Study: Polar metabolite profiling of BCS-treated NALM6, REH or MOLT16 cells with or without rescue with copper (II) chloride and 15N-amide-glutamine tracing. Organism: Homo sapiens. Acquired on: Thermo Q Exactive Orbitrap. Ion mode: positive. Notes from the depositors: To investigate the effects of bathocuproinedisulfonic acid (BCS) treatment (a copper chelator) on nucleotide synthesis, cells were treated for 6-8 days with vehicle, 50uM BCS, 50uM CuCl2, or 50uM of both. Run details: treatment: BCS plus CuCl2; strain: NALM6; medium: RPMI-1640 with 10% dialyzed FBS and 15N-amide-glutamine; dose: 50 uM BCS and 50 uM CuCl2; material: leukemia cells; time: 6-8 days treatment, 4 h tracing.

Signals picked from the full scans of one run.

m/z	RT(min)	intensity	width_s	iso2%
85.076	0.30	1.7e7	6	-
137.082	0.30	1.3e6	20	-
111.092	0.32	1.3e6	8	-
98.071	0.35	1.5e7	21	-
100.063	0.45	1.0e6	11	-
130.159	0.55	2.2e6	9	-
85.076	0.63	1.0e7	8	-
126.103	0.75	2.4e6	21	-
87.092	0.75	1.8e6	35	-
137.082	0.75	1.3e6	15	-
85.076	0.83	1.3e7	12	-
98.071	0.90	1.2e7	14	-
83.060	0.90	1.3e6	12	-
137.082	0.93	1.4e6	17	-
136.087	0.93	9.7e5	38	-
85.076	1.01	1.9e7	18	-
100.063	1.03	9.7e5	32	-
98.071	1.08	1.3e7	23	-
81.045	1.18	1.6e6	30	-
85.076	1.21	2.5e7	11	-
128.118	1.21	2.6e6	32	-
111.092	1.21	1.7e6	82	-
171.149	1.23	2.2e6	24	-
87.092	1.23	2.2e6	26	-
137.082	1.23	1.4e6	6	-
97.076	1.23	1.2e6	24	-
119.082	1.26	1.0e6	30	-
83.060	1.28	1.6e6	33	-
101.071	1.31	2.9e6	30	-
137.082	1.31	1.7e6	14	-
136.087	1.31	1.0e6	23	-
118.086	1.44	1.1e6	17	-
85.076	1.54	2.5e7	6	-
85.076	1.61	2.1e7	8	-
85.076	1.66	1.5e7	8	-
790.554	1.69	1.1e6	10	41
904.587	1.71	2.1e6	10	25
760.577	1.74	4.1e7	10	13
786.594	1.74	2.3e7	10	-
758.562	1.74	1.4e7	10	-
810.595	1.74	1.4e7	10	-
808.580	1.74	1.3e7	10	-
782.563	1.74	1.2e7	10	-
784.578	1.74	9.5e6	10	-
768.583	1.74	4.4e6	10	-
768.546	1.74	4.3e6	12	-
806.565	1.74	3.5e6	10	-
794.599	1.74	3.3e6	10	-
832.581	1.74	3.3e6	10	-
834.597	1.74	3.3e6	9	-
766.567	1.74	2.5e6	10	-
796.615	1.74	2.3e6	10	20
830.566	1.74	2.0e6	10	-
836.606	1.74	1.9e6	10	-
780.548	1.74	1.9e6	10	-
792.584	1.74	1.7e6	10	-
856.577	1.74	1.6e6	9	-
384.770	1.74	1.6e6	10	-
772.578	1.74	1.5e6	10	-
724.523	1.74	1.5e6	12	-
902.390	1.74	1.4e6	7	-
858.592	1.74	1.4e6	9	-
770.559	1.74	1.2e6	10	-
854.562	1.74	1.1e6	10	-
87.399	1.74	1.0e6	10	-
752.551	1.74	1.0e6	12	-
732.550	1.81	1.8e7	10	-
393.284	1.81	7.7e6	19	-
759.565	1.81	7.1e6	10	-
376.257	1.81	5.2e6	19	3
785.582	1.81	4.8e6	10	-
746.603	1.81	4.7e6	10	13
338.340	1.81	4.0e6	19	-
746.566	1.81	2.4e6	25	18
769.550	1.81	2.4e6	12	-
730.535	1.81	2.1e6	10	-
744.587	1.81	2.0e6	25	-
399.249	1.81	1.9e6	19	-
706.533	1.81	1.8e6	9	-
756.546	1.81	1.8e6	10	-
719.573	1.81	1.7e6	10	-
442.036	1.81	1.6e6	18	-
720.584	1.81	1.5e6	10	-
766.531	1.81	1.4e6	12	-
716.554	1.81	1.2e6	24	-
774.593	1.81	1.1e6	10	-
793.588	1.81	9.8e5	10	-
311.184	1.89	1.9e6	15	-
149.060	1.96	7.7e6	9	-
315.121	1.96	2.1e6	31	-
434.311	1.96	2.0e6	21	-
332.148	1.96	1.8e6	18	-
163.075	1.96	1.7e6	15	-
243.182	1.96	1.1e6	16	-
474.008	1.96	1.0e6	22	-
703.570	1.99	6.7e6	15	14
718.570	1.99	3.5e6	25	-
701.553	1.99	1.1e6	15	-
524.371	1.99	1.0e6	12	-
149.060	2.06	7.1e6	27	-
160.043	2.06	1.5e6	27	-
335.104	2.06	1.4e6	22	-
85.076	2.18	9.9e6	7	-
226.180	2.21	3.5e6	27	-
244.190	2.21	2.0e6	24	-
228.195	2.28	2.4e6	37	-
459.067	2.28	1.3e6	18	-
85.076	2.31	1.7e7	7	-
122.096	2.38	1.1e6	39	-
239.148	2.41	4.6e6	9	-
192.160	2.41	2.9e6	10	-
238.082	2.41	1.9e6	9	-
256.175	2.41	1.2e6	7	-
137.071	2.43	1.8e6	12	-
239.066	2.46	3.5e7	7	1
195.123	2.46	5.7e6	9	-
167.082	2.46	4.4e6	4	-
195.077	2.46	2.4e6	7	-
85.076	2.48	2.8e7	18	-
128.118	2.48	2.5e6	7	-
125.090	2.51	3.6e6	25	-
149.071	2.51	2.0e6	21	-
227.175	2.51	1.5e6	19	-
167.082	2.53	1.2e7	24	-
98.071	2.60	1.3e7	27	-
521.084	2.65	6.3e6	28	6
85.076	2.83	2.3e7	12	-
144.982	2.88	1.6e6	22	-
155.082	2.95	3.0e6	13	-
123.055	2.98	1.9e6	10	-
192.087	3.10	4.0e6	15	-
83.060	3.10	1.9e6	63	-
85.076	3.13	2.2e7	15	-
126.103	3.13	3.4e6	36	-
167.082	3.15	4.1e6	6	-
137.082	3.15	1.6e6	55	-
167.093	3.15	9.4e5	58	-
137.082	3.30	1.7e6	15	17
103.087	3.32	4.3e6	64	-
128.118	3.32	3.7e6	13	-
112.087	3.32	3.4e6	44	-
167.082	3.32	3.3e6	30	-
87.092	3.32	3.3e6	24	-
153.114	3.32	3.0e6	34	-
151.098	3.32	2.7e6	36	-
110.071	3.32	2.5e6	15	-
111.092	3.32	2.5e6	34	7
101.071	3.35	4.1e6	39	-
122.071	3.35	2.2e6	34	-
97.076	3.35	2.1e6	16	-
119.082	3.35	1.9e6	12	-
86.079	3.35	1.8e6	12	-
136.087	3.35	1.4e6	63	9
165.114	3.35	1.2e6	34	-
99.092	3.35	1.1e6	7	-
99.055	3.35	9.8e5	46	-
115.087	3.35	9.7e5	37	-
76.039	3.35	9.6e5	10	-
87.055	3.35	9.3e5	36	-
185.092	3.40	1.0e7	19	1
477.949	3.40	3.2e6	54	-
290.086	3.40	1.3e6	18	-
85.076	3.42	4.2e7	9	-
170.081	3.45	1.9e6	16	-
113.071	3.47	1.9e7	19	-
124.087	3.52	5.2e7	74	-
85.076	3.52	2.9e7	7	-
81.045	3.52	1.8e6	37	-
123.079	3.52	1.0e6	13	-
95.060	3.55	1.5e6	21	-
85.076	3.57	2.7e7	9	-
137.082	3.57	1.5e6	39	-
466.906	3.67	1.1e6	26	-
450.932	3.69	4.3e6	23	13
873.916	3.69	1.5e6	22	33
257.076	3.84	8.4e6	55	-
172.060	3.84	1.7e6	22	-
343.112	3.84	1.7e6	26	-
215.102	3.84	1.0e6	38	-
180.087	3.98	7.1e6	38	-
445.976	4.01	5.5e7	53	13
301.101	4.01	1.3e6	28	-
258.079	4.01	9.5e5	48	-
85.076	4.03	1.1e7	7	-
410.939	4.03	1.0e6	35	15
85.076	4.11	1.3e7	12	-
125.090	4.15	2.9e6	9	-
85.076	4.23	1.0e7	13	-
143.082	4.23	5.0e6	16	-
138.056	4.23	4.4e6	16	-
136.062	4.23	4.2e6	20	-
143.082	4.30	4.1e6	10	-
138.056	4.30	3.0e6	9	-
85.076	4.37	1.7e7	16	-
103.087	4.37	1.8e6	23	-
81.045	4.45	2.1e6	6	-
83.060	4.45	1.7e6	25	-
123.079	4.45	1.0e6	6	-
117.085	4.52	1.8e6	22	-
144.982	4.54	1.6e6	19	-
